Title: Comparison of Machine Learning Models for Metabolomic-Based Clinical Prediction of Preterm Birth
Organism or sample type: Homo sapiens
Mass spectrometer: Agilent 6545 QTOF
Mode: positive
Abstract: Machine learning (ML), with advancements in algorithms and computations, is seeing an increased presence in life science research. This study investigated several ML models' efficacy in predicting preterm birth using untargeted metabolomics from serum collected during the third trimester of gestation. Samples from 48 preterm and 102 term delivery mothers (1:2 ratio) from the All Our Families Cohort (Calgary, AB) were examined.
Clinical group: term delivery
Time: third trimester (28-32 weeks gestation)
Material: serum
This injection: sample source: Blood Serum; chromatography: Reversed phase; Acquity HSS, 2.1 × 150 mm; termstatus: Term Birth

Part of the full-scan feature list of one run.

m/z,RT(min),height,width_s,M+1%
110.008,0.75,5.3e4,3,11
151.035,0.75,1.3e4,3,14
147.113,0.76,1.6e4,2,5
168.077,0.77,1.4e4,2,6
140.068,0.77,7.8e3,3,5
175.119,0.80,1.4e4,4,6
219.082,0.80,1.3e4,3,6
90.977,0.81,2.7e4,4,-
197.101,0.81,9.2e3,2,6
191.076,0.81,9.9e3,3,6
430.913,0.82,3.7e4,3,3
158.964,0.82,3.1e4,4,2
362.925,0.82,3.0e4,3,3
498.900,0.82,2.0e4,2,4
566.887,0.82,1.6e4,2,5
634.874,0.82,1.4e4,3,7
702.862,0.82,1.3e4,3,6
294.938,0.82,1.3e4,3,4
770.849,0.82,9.7e3,3,7
838.836,0.82,7.4e3,3,8
226.952,0.83,2.2e5,3,2
280.092,0.84,2.7e5,3,6
537.194,0.84,3.5e4,2,11
216.922,0.84,2.9e4,2,-
218.919,0.84,7.0e3,2,-
348.079,0.85,5.0e4,3,6
296.065,0.86,1.1e4,3,7
258.110,0.86,2.3e4,2,6
136.048,0.90,3.8e4,3,-
184.094,0.90,7.8e3,2,-
104.107,0.90,5.5e5,5,4
115.036,0.93,6.8e4,4,2
203.052,0.93,5.1e4,10,4
166.084,0.94,9.0e4,8,4
203.149,0.94,8.1e3,5,10
118.123,0.95,7.0e5,9,5
100.112,0.95,2.1e4,8,6
134.117,0.96,9.5e4,4,5
113.107,0.96,2.0e4,3,-
160.133,0.96,4.2e4,7,6
202.180,0.96,2.8e4,5,8
192.159,0.96,1.8e4,5,8
162.113,0.99,3.3e5,10,5
140.068,0.99,2.9e4,11,6
227.125,0.99,8.2e3,5,-
229.154,1.00,4.2e4,6,8
118.086,1.00,1.7e5,10,4
114.066,1.00,1.3e5,10,3
258.110,1.00,8.4e4,8,6
146.117,1.00,1.4e4,10,-
144.102,1.01,4.6e5,10,6
173.092,1.02,1.5e4,8,-
148.096,1.02,1.2e4,11,-
215.069,1.02,7.7e3,8,-
189.073,1.04,4.7e4,9,4
199.107,1.04,1.0e4,8,-
233.063,1.04,9.7e3,18,-
130.049,1.05,1.1e4,10,-
132.076,1.06,1.5e4,10,-
130.086,1.06,1.1e4,8,-
116.071,1.09,7.3e4,10,4
132.102,1.10,2.8e4,8,5
259.024,1.15,7.1e3,9,-
112.028,1.19,6.3e4,7,-
177.007,1.23,1.1e4,5,4
191.052,1.23,8.9e3,4,-
189.073,1.25,1.0e5,2,4
118.086,1.26,4.4e5,4,5
72.080,1.26,6.5e4,3,3
160.132,1.26,1.2e4,3,8
134.117,1.26,1.2e5,3,4
169.035,1.26,9.2e4,4,4
280.138,1.26,6.4e4,3,9
130.086,1.26,4.5e4,4,5
133.031,1.26,2.8e4,3,-
218.102,1.26,1.9e4,4,-
192.159,1.26,1.6e4,3,8
186.086,1.26,1.4e4,3,-
150.058,1.27,1.4e5,3,4
137.045,1.27,8.2e4,3,4
123.044,1.27,3.3e4,3,6
262.127,1.27,3.0e4,3,8
113.107,1.27,1.9e4,3,6
91.054,1.27,1.3e4,3,6
147.043,1.27,1.3e4,3,10
199.107,1.27,1.1e4,4,-
146.083,1.27,7.5e3,2,-
182.081,1.27,4.0e5,4,7
121.051,1.27,3.6e5,4,4
136.075,1.27,9.4e4,3,8
173.092,1.27,6.8e4,4,5
165.054,1.27,6.0e4,3,7
202.180,1.27,6.0e4,4,8
220.117,1.27,5.4e4,4,7
130.049,1.27,3.5e4,4,5
229.154,1.27,3.3e4,5,8
311.195,1.27,2.1e4,4,14
119.048,1.27,1.7e4,3,7
158.153,1.27,1.3e4,4,9
190.107,1.27,9.7e3,4,9
95.049,1.27,8.6e3,3,7
202.107,1.27,8.6e3,3,11
213.123,1.27,7.8e3,4,-
174.114,1.27,7.0e3,3,-
215.016,1.28,2.6e4,4,-
291.104,1.28,2.3e4,4,8
231.083,1.28,1.0e4,7,-
198.073,1.28,9.3e3,6,-
124.076,1.28,7.7e3,5,-
100.075,1.28,7.4e3,5,5
294.153,1.28,2.0e4,5,10
188.128,1.28,1.0e4,4,-
129.052,1.30,4.0e4,7,-
187.057,1.31,1.1e4,7,-
159.027,1.32,7.1e3,8,-
156.138,1.37,2.7e4,9,8
86.096,1.38,1.2e5,7,-
200.089,1.38,9.7e3,7,8
132.102,1.39,8.1e5,8,5
87.099,1.40,8.1e3,7,-
112.028,1.43,2.1e4,14,-
171.062,1.43,1.2e4,14,-
157.047,1.47,9.2e3,5,7
158.963,1.47,8.6e3,14,-
172.058,1.49,8.7e3,5,-
154.047,1.51,9.2e3,12,-
215.052,1.51,1.3e4,6,-
294.154,1.52,2.8e4,9,9
276.143,1.53,1.0e4,8,11
137.045,1.53,1.2e4,7,-
291.069,1.55,2.6e4,5,8
132.102,1.56,1.7e6,7,6
86.096,1.56,2.1e5,6,5
155.081,1.59,1.0e4,6,7
320.157,1.63,1.3e4,5,13
199.057,1.63,9.9e3,6,6
203.008,1.64,2.7e4,5,4
175.048,1.64,4.4e4,6,5
229.154,1.67,1.9e4,7,10
177.007,1.67,1.0e4,52,-
140.068,1.70,7.2e3,10,-
153.066,1.72,1.5e4,6,7
116.070,1.72,1.3e4,6,5
172.097,1.73,7.3e4,3,-
228.084,1.74,1.3e4,5,8
168.063,1.74,1.4e4,5,6
289.088,1.75,8.5e3,4,9
215.053,1.75,4.8e4,4,5
157.084,1.76,1.4e4,5,6
149.019,1.79,7.2e4,5,3
154.047,1.79,2.2e4,6,5
189.007,1.79,1.1e4,6,5
124.990,1.79,1.2e4,5,-
203.139,1.82,1.3e4,6,10
95.025,1.84,1.3e4,6,-
173.079,1.85,1.6e6,7,6
235.048,1.85,2.3e4,7,6
151.096,1.85,1.2e4,7,7
116.016,1.90,7.9e3,6,5
187.058,1.91,1.6e4,5,6
118.086,1.95,2.2e4,10,5
147.003,1.97,7.6e3,8,-
191.029,1.97,1.7e4,6,-
169.047,1.98,1.3e5,5,4
140.068,1.98,1.1e5,7,4
185.078,1.98,1.7e4,6,6
231.083,1.98,9.9e3,6,7
289.088,2.00,2.0e4,5,8
212.089,2.02,9.2e3,6,8
234.133,2.04,1.4e4,13,-
100.112,2.06,7.0e4,5,5
199.057,2.12,1.4e4,8,6
231.083,2.19,7.6e3,8,-
189.103,2.22,1.7e5,8,8
161.018,2.22,3.3e4,6,3
155.001,2.23,9.0e3,7,5
203.088,2.34,1.1e4,8,7
186.113,2.36,1.8e5,5,7
130.086,2.40,8.9e3,8,7
245.099,2.41,9.7e3,11,-
157.096,2.42,7.4e3,4,-
157.084,2.45,1.2e4,6,-
194.079,2.46,5.3e4,17,6
234.133,2.46,2.9e4,10,9
209.092,2.46,9.0e3,7,10
138.091,2.47,9.6e3,6,9
168.063,2.48,1.3e4,6,7
305.146,2.50,8.5e3,29,-
166.087,2.55,1.7e6,7,10
120.081,2.55,1.1e6,7,7
107.049,2.55,7.7e3,7,-
149.060,2.55,7.5e3,7,11
103.054,2.56,1.4e5,7,5
131.049,2.56,1.1e4,7,9
168.091,2.57,8.9e3,7,8
323.157,2.57,8.0e3,7,-
227.089,2.65,1.3e4,18,-
100.075,2.65,8.0e4,6,3
122.057,2.65,2.9e4,6,4
199.057,2.65,1.2e4,9,-
